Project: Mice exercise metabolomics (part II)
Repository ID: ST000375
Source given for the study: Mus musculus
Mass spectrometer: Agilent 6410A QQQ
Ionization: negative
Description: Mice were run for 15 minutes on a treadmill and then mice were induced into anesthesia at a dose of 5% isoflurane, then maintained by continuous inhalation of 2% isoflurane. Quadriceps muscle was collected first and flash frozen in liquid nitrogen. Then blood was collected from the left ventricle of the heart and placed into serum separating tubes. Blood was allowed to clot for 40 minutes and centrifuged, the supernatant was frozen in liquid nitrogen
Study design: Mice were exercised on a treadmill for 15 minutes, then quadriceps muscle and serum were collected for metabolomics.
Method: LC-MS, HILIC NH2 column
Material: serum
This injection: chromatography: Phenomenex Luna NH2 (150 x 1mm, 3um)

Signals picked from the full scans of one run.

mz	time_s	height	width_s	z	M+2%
744.954	428	8.3e2	140	-	-
444.973	428	7.3e2	9	-	-
287.912	428	6.8e2	10	-	-
444.980	430	8.5e2	21	-	-
380.976	430	7.4e2	74	-	-
259.920	430	6.6e2	16	-	-
174.953	431	7.1e2	14	-	-
316.061	431	6.7e2	8	-	-
209.068	433	1.2e3	21	-	-
314.908	433	8.2e2	17	-	-
276.052	433	7.5e2	10	-	-
248.042	434	2.0e3	7	-	-
233.924	434	1.1e3	19	-	-
265.149	434	8.7e2	55	-	-
544.965	434	7.8e2	23	-	-
288.070	434	6.5e2	51	-	-
417.073	435	1.2e3	12	1	-
284.267	435	9.1e2	14	-	-
209.933	435	8.8e2	9	-	-
141.018	436	2.0e3	43	-	-
160.843	437	7.7e2	10	-	-
230.987	438	1.5e3	46	-	-
325.021	439	1.3e3	13	-	-
227.201	439	1.1e3	9	-	-
339.035	439	9.7e2	22	-	-
330.974	439	9.6e2	7	-	-
394.975	439	7.7e2	18	-	-
271.159	440	8.9e2	5	-	-
365.032	440	8.2e2	22	-	-
794.951	440	8.0e2	100	-	-
269.249	440	6.6e2	14	-	-
208.072	441	1.9e3	9	-	-
256.238	441	1.5e3	6	-	-
332.921	443	8.7e2	12	-	-
230.996	444	1.4e3	4	-	-
444.986	444	8.2e2	8	-	-
430.982	444	7.0e2	9	-	-
154.957	445	2.2e3	4	-	-
197.818	445	1.7e3	4	-	-
194.916	445	1.4e3	4	-	-
